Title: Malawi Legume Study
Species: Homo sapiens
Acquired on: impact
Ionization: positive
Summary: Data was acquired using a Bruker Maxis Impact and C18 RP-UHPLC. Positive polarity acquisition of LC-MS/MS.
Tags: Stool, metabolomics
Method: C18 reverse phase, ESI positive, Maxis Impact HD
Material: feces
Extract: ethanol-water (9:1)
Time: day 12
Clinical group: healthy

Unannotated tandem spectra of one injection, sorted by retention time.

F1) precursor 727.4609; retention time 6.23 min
206.9479[3]  229.1535[3]  233.0983[4]  241.9469[3]  248.9162[2]  271.0904[3]  314.2139[3]  316.0106[3]  372.9166[3]  464.2410[3]  484.2054[3]  488.2126[4]  503.0147[3]  508.5963[3]  569.0526[3]  642.3574[4]  681.4417[4]  694.3887[3]  706.2905[3]  718.6559[3]  723.8414[3]  727.4636[100]

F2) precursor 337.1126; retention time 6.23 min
90.9615[5]  109.1007[5]  112.0867[4]  188.0098[7]  198.0151[5]  203.9500[7]  227.1548[5]  258.0380[6]  275.1827[9]  281.1057[5]  335.0178[7]  337.1088[100]

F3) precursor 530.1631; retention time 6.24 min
276.0946[8]  278.1095[4]  312.0688[4]  327.0825[9]  329.0799[3]  346.0321[26]  347.0358[8]  348.0330[19]  349.0367[6]  350.0396[6]  383.0164[6]  385.0143[6]  454.0905[9]  456.0876[9]  510.1535[56]  511.1568[19]  512.1508[56]  513.1541[18]  514.1487[18]  515.1517[5]  528.1637[100]  530.1614[95]

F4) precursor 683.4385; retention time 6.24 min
154.9053[2]  160.1134[2]  230.1181[3]  240.0245[3]  242.2846[2]  252.8703[2]  329.6742[2]  390.9720[2]  523.4918[2]  539.5297[4]  558.5919[2]  597.0065[3]  597.3296[6]  598.3207[4]  617.5596[2]  636.4839[2]  657.3902[2]  679.4681[2]  679.7834[3]  680.4767[4]  681.1344[2]  683.4375[100]

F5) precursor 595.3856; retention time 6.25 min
184.0723[2]  200.1063[3]  214.1175[2]  251.2066[2]  253.1413[2]  259.1076[2]  262.9157[2]  301.2974[2]  337.0092[2]  353.3090[3]  416.0326[2]  458.1389[2]  501.2599[2]  509.2648[3]  510.2613[2]  510.2959[2]  532.5430[2]  559.0197[2]  569.7603[2]  579.4083[2]  592.4711[5]  595.3807[100]

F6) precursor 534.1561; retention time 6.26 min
276.0951[4]  277.0999[4]  327.0813[3]  329.0798[5]  347.0353[4]  348.0308[16]  349.0341[13]  350.0310[11]  351.0461[4]  352.0439[3]  386.0152[5]  387.0109[6]  457.0909[8]  458.0849[9]  472.1001[3]  513.1545[42]  514.1490[68]  515.1503[21]  516.1459[8]  531.1642[48]  532.1592[100]  534.1580[12]

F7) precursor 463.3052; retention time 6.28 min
157.0820[3]  186.0868[2]  195.1258[3]  228.9732[2]  229.0628[2]  255.9574[2]  292.3044[7]  297.1239[2]  308.9850[3]  337.2036[2]  338.1080[3]  374.2651[3]  377.1954[10]  418.2411[3]  419.2230[3]  443.8657[3]  445.6913[2]  452.8988[3]  459.1174[3]  459.9012[3]  461.2768[3]  463.3033[100]

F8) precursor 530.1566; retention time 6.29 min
276.0941[8]  278.1079[4]  312.0690[4]  313.0759[4]  327.0822[9]  346.0320[28]  347.0354[7]  348.0331[18]  349.0368[5]  350.0409[5]  383.0170[6]  385.0140[6]  454.0899[9]  456.0876[9]  510.1534[58]  511.1570[20]  512.1510[54]  513.1539[17]  514.1488[18]  515.1497[4]  528.1641[100]  530.1619[95]

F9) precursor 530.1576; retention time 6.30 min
276.0942[8]  278.1101[5]  313.0773[4]  327.0827[9]  340.0900[4]  346.0320[28]  347.0361[8]  348.0326[18]  349.0370[5]  350.0405[5]  383.0152[6]  385.0128[6]  454.0901[10]  456.0882[9]  510.1536[57]  511.1569[19]  512.1509[55]  513.1541[18]  514.1487[18]  515.1495[4]  528.1641[100]  530.1617[95]

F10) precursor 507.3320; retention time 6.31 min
85.0145[3]  99.0795[2]  155.0715[3]  163.0004[2]  185.0765[2]  271.1466[2]  311.0570[2]  327.2758[2]  329.0950[2]  337.2832[3]  355.2172[2]  381.1879[3]  410.8628[2]  428.4628[2]  436.9310[2]  446.4044[2]  451.2476[2]  497.7436[2]  498.5275[2]  502.4774[2]  503.1492[3]  507.3304[100]

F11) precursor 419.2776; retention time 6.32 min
110.0599[6]  133.0724[8]  157.0745[4]  171.0662[7]  172.9963[5]  180.9713[4]  212.0121[5]  239.0112[6]  290.1642[6]  320.1949[6]  321.2060[5]  325.0003[10]  332.2221[4]  333.2100[4]  339.2301[19]  345.8432[5]  357.2321[50]  358.2249[4]  375.2494[21]  387.0746[7]  404.1337[4]  419.2785[100]

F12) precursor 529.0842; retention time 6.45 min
130.1591[5]  276.0940[15]  277.1007[6]  278.1089[6]  312.0692[7]  313.0779[6]  327.0816[17]  340.0896[6]  346.0326[49]  347.0362[15]  348.0336[31]  349.0375[8]  350.0431[9]  383.0163[12]  385.0139[12]  454.0905[18]  456.0869[14]  510.1540[100]  511.1570[29]  512.1507[96]  513.1542[26]  514.1494[22]

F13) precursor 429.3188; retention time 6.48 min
85.0290[10]  122.0595[5]  124.0683[6]  150.9919[5]  154.9467[4]  216.9765[7]  268.2870[5]  300.0268[6]  314.1913[4]  321.2105[5]  325.1729[5]  330.9257[4]  347.3203[5]  358.8605[7]  360.2168[6]  365.2605[5]  379.6607[5]  405.1428[5]  408.1333[5]  426.3575[12]  427.3575[18]  429.3217[100]

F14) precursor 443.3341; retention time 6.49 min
111.1050[9]  133.8344[8]  141.9701[7]  144.9795[8]  157.0210[6]  182.0900[5]  219.0685[5]  231.1714[9]  262.8809[13]  272.8448[9]  298.9210[6]  315.1923[5]  319.0962[5]  330.9586[9]  352.1281[6]  383.2972[8]  398.9675[7]  409.3334[7]  443.3357[100]

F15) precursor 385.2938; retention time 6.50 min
83.0191[7]  95.0834[7]  109.1004[5]  112.1143[5]  119.0791[8]  136.0636[7]  157.0816[5]  186.9185[8]  196.9819[5]  212.9492[9]  252.2028[5]  293.2147[4]  325.0311[7]  325.2010[5]  334.2426[5]  341.2634[4]  348.8569[9]  354.7586[5]  367.3381[5]  385.2966[100]

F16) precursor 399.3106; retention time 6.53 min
85.0276[42]  86.0317[6]  105.9826[5]  115.9617[7]  133.9786[7]  144.1060[5]  189.1624[8]  192.9139[6]  229.9715[6]  232.9276[6]  254.8950[6]  257.2331[5]  268.9985[5]  290.0967[8]  296.2931[7]  337.1197[9]  341.2706[6]  354.8855[6]  359.2179[7]  378.1830[6]  397.2969[6]  399.3128[100]

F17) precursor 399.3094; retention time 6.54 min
85.0269[35]  144.1041[6]  237.0074[4]  244.9194[4]  271.1281[7]  283.2582[5]  299.1663[5]  301.1725[7]  314.2414[6]  317.1967[6]  325.0810[5]  334.2743[6]  338.2292[4]  354.9381[6]  366.9958[5]  369.0166[9]  376.3085[6]  377.9964[7]  379.2738[6]  394.2606[4]  399.3120[100]

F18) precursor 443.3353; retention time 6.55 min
142.0079[8]  171.1154[6]  179.0743[10]  186.1021[8]  186.8269[5]  224.8984[5]  272.9977[5]  278.9138[6]  296.0161[5]  313.2911[6]  333.3042[6]  357.2348[7]  365.9398[6]  383.0721[6]  383.1728[7]  397.0199[8]  417.0139[13]  419.2954[5]  427.1109[5]  435.7251[6]  441.1245[9]  443.3343[100]

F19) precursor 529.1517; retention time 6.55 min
276.0945[13]  278.1090[5]  312.0708[5]  327.0820[14]  329.0796[5]  340.0898[5]  346.0323[43]  347.0357[12]  348.0331[30]  349.0372[7]  350.0400[9]  383.0159[13]  385.0139[9]  454.0903[17]  455.0926[5]  456.0876[16]  510.1537[100]  511.1572[31]  512.1509[95]  513.1536[28]  514.1492[24]  515.1515[5]

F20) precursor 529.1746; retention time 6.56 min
276.0945[12]  277.0994[5]  278.1100[7]  312.0696[6]  313.0767[7]  327.0821[15]  329.0789[6]  346.0327[46]  347.0368[12]  348.0335[29]  349.0364[7]  350.0427[9]  383.0175[12]  385.0141[10]  454.0904[15]  456.0875[13]  510.1537[100]  511.1566[29]  512.1510[88]  513.1543[26]  514.1490[26]  529.1671[51]

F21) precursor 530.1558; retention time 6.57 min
276.0946[8]  277.0996[4]  312.0700[4]  327.0831[9]  329.0807[3]  346.0327[26]  347.0358[8]  348.0329[20]  349.0359[5]  350.0412[6]  383.0157[6]  385.0149[6]  454.0912[9]  456.0882[8]  510.1534[58]  511.1569[18]  512.1511[52]  513.1533[16]  514.1486[18]  515.1506[5]  528.1644[100]  530.1616[97]

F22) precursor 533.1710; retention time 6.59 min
276.0949[12]  277.0996[5]  278.1092[5]  327.0816[7]  329.0802[8]  346.0322[14]  347.0349[6]  348.0305[37]  349.0339[12]  350.0390[14]  385.0133[13]  387.0108[5]  456.0876[17]  457.0907[8]  458.0865[10]  512.1513[94]  513.1545[49]  514.1486[53]  515.1524[14]  516.1464[7]  530.1619[100]  531.1646[64]

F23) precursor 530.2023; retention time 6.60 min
276.0939[10]  278.1092[5]  312.0708[6]  313.0751[4]  327.0821[13]  340.0908[5]  346.0320[35]  347.0363[10]  348.0323[24]  349.0376[6]  350.0417[7]  383.0161[8]  385.0144[7]  454.0914[12]  456.0882[11]  510.1537[72]  511.1568[25]  512.1516[69]  513.1544[24]  514.1489[22]  515.1522[7]  528.1641[100]

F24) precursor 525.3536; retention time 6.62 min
276.0952[9]  277.1002[4]  278.1106[7]  291.1060[4]  312.0709[5]  313.0751[5]  327.0815[13]  340.0909[5]  346.0335[48]  347.0364[11]  348.0385[16]  374.0483[3]  383.0170[12]  385.0143[4]  454.0931[19]  455.0944[4]  456.0904[6]  468.1054[3]  510.1546[100]  511.1576[21]  512.1523[30]  525.3550[3]

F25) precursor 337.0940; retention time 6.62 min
136.9217[71]  140.0547[93]  172.0855[61]  190.9547[86]  219.9046[82]  223.0266[71]  257.8890[71]  258.0716[75]  261.1417[82]  261.9674[100]  264.9763[82]  313.2047[89]  314.9027[93]  319.8866[61]  334.9801[82]  335.1859[61]

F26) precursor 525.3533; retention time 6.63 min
276.0940[9]  277.1018[3]  310.0552[3]  312.0707[3]  313.0783[3]  327.0825[11]  340.0881[4]  346.0327[41]  347.0366[7]  348.0401[15]  350.0454[3]  374.0530[3]  383.0160[10]  385.0137[5]  453.0808[3]  454.0907[20]  456.0869[4]  468.1024[4]  510.1543[100]  511.1572[19]  512.1521[22]  525.3499[3]

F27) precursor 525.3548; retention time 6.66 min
184.0756[5]  276.0923[11]  278.1108[4]  291.1062[4]  313.0768[7]  327.0823[12]  340.0921[4]  341.0962[4]  346.0320[41]  347.0385[9]  348.0370[12]  374.0508[5]  383.0175[7]  385.0095[4]  454.0858[16]  455.0905[4]  456.0890[6]  468.0977[4]  510.1530[100]  511.1559[18]  512.1514[27]  525.3508[15]

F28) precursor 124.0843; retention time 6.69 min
84.9586[6]  95.0861[5]  102.9713[7]  105.0465[7]  105.0702[7]  124.0865[100]

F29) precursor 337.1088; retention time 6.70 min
82.9449[6]  140.0258[5]  155.0987[5]  184.9842[5]  199.0998[7]  249.9907[5]  265.7600[4]  273.2193[5]  279.0006[4]  289.9086[3]  329.2010[4]  333.0396[4]  337.1058[100]

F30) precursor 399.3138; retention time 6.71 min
84.9920[4]  85.0282[3]  117.0908[3]  144.1020[3]  148.0352[3]  165.1275[3]  199.0780[3]  213.0208[3]  244.9364[3]  247.0827[3]  264.2635[3]  289.0674[3]  294.2747[3]  296.9831[4]  337.2147[5]  338.2137[3]  348.9919[3]  355.0992[4]  373.0894[4]  379.2508[3]  383.2590[3]  399.3099[100]

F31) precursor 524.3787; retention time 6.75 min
86.0962[14]  155.0040[7]  165.0509[6]  173.0212[8]  184.0741[100]  306.9153[6]  307.9108[7]  312.0618[6]  340.0839[9]  341.3101[21]  346.0392[13]  383.0164[15]  408.7512[6]  432.1433[6]  454.0850[14]  463.1988[7]  468.1016[9]  510.1507[45]  511.1545[6]  512.1590[6]  522.3009[7]  524.3710[23]

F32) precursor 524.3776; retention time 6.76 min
125.0010[7]  153.0533[5]  184.0748[100]  184.8866[5]  260.0581[8]  276.0883[8]  327.0872[10]  331.2328[5]  337.1226[6]  339.3023[5]  341.3067[23]  342.3123[6]  346.0381[22]  361.2317[5]  413.2402[5]  421.2694[5]  437.2165[5]  454.0848[5]  508.3065[14]  510.1564[38]  511.1574[6]  524.3738[67]

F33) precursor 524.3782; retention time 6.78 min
102.0588[5]  124.9979[11]  184.0735[100]  191.0340[4]  327.0859[5]  339.2909[6]  341.3115[27]  342.3144[8]  346.0397[9]  347.0463[5]  347.9710[5]  348.0480[9]  354.2952[6]  383.0272[9]  383.7973[5]  421.2360[5]  454.0865[9]  510.1132[5]  510.1509[31]  511.1621[18]  522.3512[12]  524.3721[36]

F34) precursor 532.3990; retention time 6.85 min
99.0787[11]  117.0916[27]  175.1361[17]  206.9842[9]  324.8769[10]  327.0845[18]  328.0620[12]  329.0826[14]  348.0308[29]  350.0367[19]  383.0244[9]  399.0209[10]  456.0847[20]  512.0729[15]  512.1545[100]  513.1504[32]  514.1443[14]  516.1604[13]  529.1682[19]  530.1138[13]  530.1633[97]  530.3610[12]

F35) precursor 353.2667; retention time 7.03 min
83.0856[5]  95.0169[10]  131.0909[7]  133.1028[5]  145.0699[5]  158.8937[4]  167.1294[6]  184.0730[10]  212.1397[4]  221.0115[6]  277.2882[5]  307.9765[5]  310.1716[5]  313.2985[12]  321.3298[6]  328.1827[4]  331.2130[5]  331.3005[20]  338.3400[23]  351.1765[4]  351.2520[13]  353.2663[100]

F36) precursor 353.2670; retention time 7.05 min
77.0044[5]  97.0975[5]  117.0722[8]  131.0915[5]  147.0719[4]  175.1327[4]  216.9287[6]  217.0507[4]  218.9207[4]  225.2024[5]  244.8333[4]  304.6803[5]  312.6825[5]  331.3055[19]  331.9061[5]  332.2997[7]  334.2890[5]  338.3238[4]  349.3222[9]  351.1417[7]  351.2175[4]  353.2654[100]

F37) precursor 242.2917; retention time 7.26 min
159.1140[100]  160.0074[80]  160.0584[60]  200.0615[90]  238.9330[77]

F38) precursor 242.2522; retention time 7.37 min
97.1076[24]  100.0385[14]  169.1768[15]  184.1734[17]  216.0041[15]  219.9838[24]  242.2496[100]

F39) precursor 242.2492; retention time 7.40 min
101.0589[7]  107.9657[5]  150.9790[5]  184.8911[6]  190.0084[6]  206.1498[9]  224.2125[6]  224.2363[5]  242.2505[100]

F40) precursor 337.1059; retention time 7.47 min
109.1042[2]  145.1057[2]  193.1265[3]  223.0722[1]  227.2074[2]  257.2550[1]  270.8412[2]  277.1782[2]  297.1958[2]  303.2301[2]  311.8499[2]  313.1724[2]  313.2037[3]  319.8803[2]  331.2097[11]  332.2297[2]  335.1038[3]  335.3150[3]  337.1064[100]

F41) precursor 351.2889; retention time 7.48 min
111.0491[4]  135.1246[2]  171.0263[2]  174.9898[2]  185.0398[2]  185.1452[4]  186.8854[2]  191.0451[3]  212.1871[2]  305.1078[2]  309.1757[3]  331.3098[6]  349.1790[2]  351.2885[100]

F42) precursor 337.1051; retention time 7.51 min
123.1168[3]  133.0991[3]  144.0458[3]  151.1125[3]  155.0989[2]  186.8905[3]  188.0909[3]  195.0472[3]  196.1641[2]  213.1967[2]  214.7788[2]  218.8673[2]  226.9443[2]  303.3096[3]  331.2119[3]  337.1047[100]

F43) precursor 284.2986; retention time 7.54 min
81.0691[9]  83.0782[8]  85.0628[9]  122.1018[5]  135.1160[6]  149.0977[9]  165.0732[6]  167.1316[8]  175.0804[8]  178.1561[8]  181.1640[9]  195.1778[7]  216.9184[6]  231.9089[5]  242.2858[7]  247.2357[6]  265.2606[5]  284.2994[100]

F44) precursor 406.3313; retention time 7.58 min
124.9904[6]  126.0293[5]  140.0722[5]  184.0737[8]  244.8489[6]  298.8039[3]  337.1080[4]  339.2246[8]  347.1794[5]  352.9606[5]  360.3031[10]  360.3288[13]  361.3191[13]  387.0105[5]  404.2090[4]  404.2645[3]  406.3322[100]

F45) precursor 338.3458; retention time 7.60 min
80.9499[30]  81.0714[30]  86.0620[34]  95.0870[18]  98.1077[28]  125.0018[29]  146.9965[20]  152.9983[26]  174.9949[22]  198.1755[20]  221.8708[24]  240.1809[22]  256.2638[29]  303.3026[23]  315.8598[23]  338.3425[100]

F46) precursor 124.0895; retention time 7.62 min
84.0428[6]  116.9686[5]  124.0870[100]

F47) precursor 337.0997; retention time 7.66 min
107.9731[68]  109.0752[45]  145.9872[40]  175.0997[55]  184.0749[100]  244.8596[53]  247.1381[38]  270.9499[43]  277.1421[34]  295.1650[64]  335.2276[36]  335.3107[47]

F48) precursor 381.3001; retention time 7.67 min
109.1026[13]  127.1103[6]  128.0678[6]  128.1059[5]  185.0303[6]  269.1053[7]  312.2561[6]  314.2147[5]  336.1608[5]  338.3463[5]  339.1831[9]  357.2086[8]  357.9543[5]  362.3331[6]  378.9913[5]  381.2948[100]

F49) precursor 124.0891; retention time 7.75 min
83.0606[5]  102.9564[3]  107.0534[3]  124.0870[100]

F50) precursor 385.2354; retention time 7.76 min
80.9440[12]  129.0916[7]  132.0832[7]  143.0447[7]  156.1071[9]  189.1836[7]  246.9161[7]  269.8704[7]  273.9571[6]  293.2832[6]  310.7650[6]  311.3009[8]  324.1786[6]  338.3536[15]  339.1377[13]  357.2365[7]  365.1007[6]  372.3261[7]  382.9959[7]  383.2517[10]  383.3005[7]  385.2371[100]

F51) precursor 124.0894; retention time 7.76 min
107.0611[3]  124.0864[100]

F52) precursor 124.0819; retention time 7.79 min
116.9661[100]

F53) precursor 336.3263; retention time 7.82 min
95.0866[29]  97.0653[45]  97.0998[37]  110.1014[27]  117.9539[27]  137.1332[51]  138.1356[23]  139.0850[29]  151.1101[21]  152.0921[29]  190.1013[23]  201.0996[40]  203.1073[29]  210.9690[24]  225.9119[30]  237.1152[23]  284.2867[21]  313.1862[35]  317.3021[27]  319.3117[39]  336.3220[100]

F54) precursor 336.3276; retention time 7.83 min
81.0670[22]  85.0618[30]  93.0695[18]  97.0645[19]  110.1035[38]  111.1183[26]  123.1132[25]  132.9862[25]  137.1288[24]  139.0853[23]  156.1137[22]  161.1343[27]  177.1431[24]  217.2017[29]  224.2077[21]  230.1449[21]  277.2486[20]  301.2827[24]  315.9726[32]  319.3036[100]  320.3133[18]  336.3303[76]

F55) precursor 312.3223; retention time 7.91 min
88.0729[9]  135.1147[4]  145.0796[5]  149.0646[6]  157.0161[6]  184.8820[5]  205.8226[10]  215.1252[7]  231.8677[12]  258.1153[9]  270.2731[6]  310.3105[10]  312.3250[100]

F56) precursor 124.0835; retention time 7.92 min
83.0567[3]  124.0868[100]

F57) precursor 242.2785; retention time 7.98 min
85.1025[40]  97.1011[51]  182.9720[60]  184.8904[100]  220.8775[32]  231.1685[44]

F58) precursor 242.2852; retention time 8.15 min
85.0998[9]  129.0670[5]  141.1274[5]  172.8776[5]  179.1418[7]  184.0282[5]  184.8943[22]  212.9749[8]  225.1248[6]  242.2874[100]

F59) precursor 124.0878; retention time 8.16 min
83.0574[3]  97.0744[3]  124.0863[100]

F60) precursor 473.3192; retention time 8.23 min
148.1176[6]  160.8838[4]  177.0690[5]  202.9581[5]  249.0692[41]  284.8308[8]  303.8150[6]  305.0698[11]  305.1277[57]  306.1380[7]  338.9903[5]  361.1929[100]  362.2019[25]  363.2205[7]  402.8002[7]  417.2076[14]  417.2581[62]  418.2617[20]  419.2614[6]  471.3198[7]  471.3715[5]  473.3130[66]
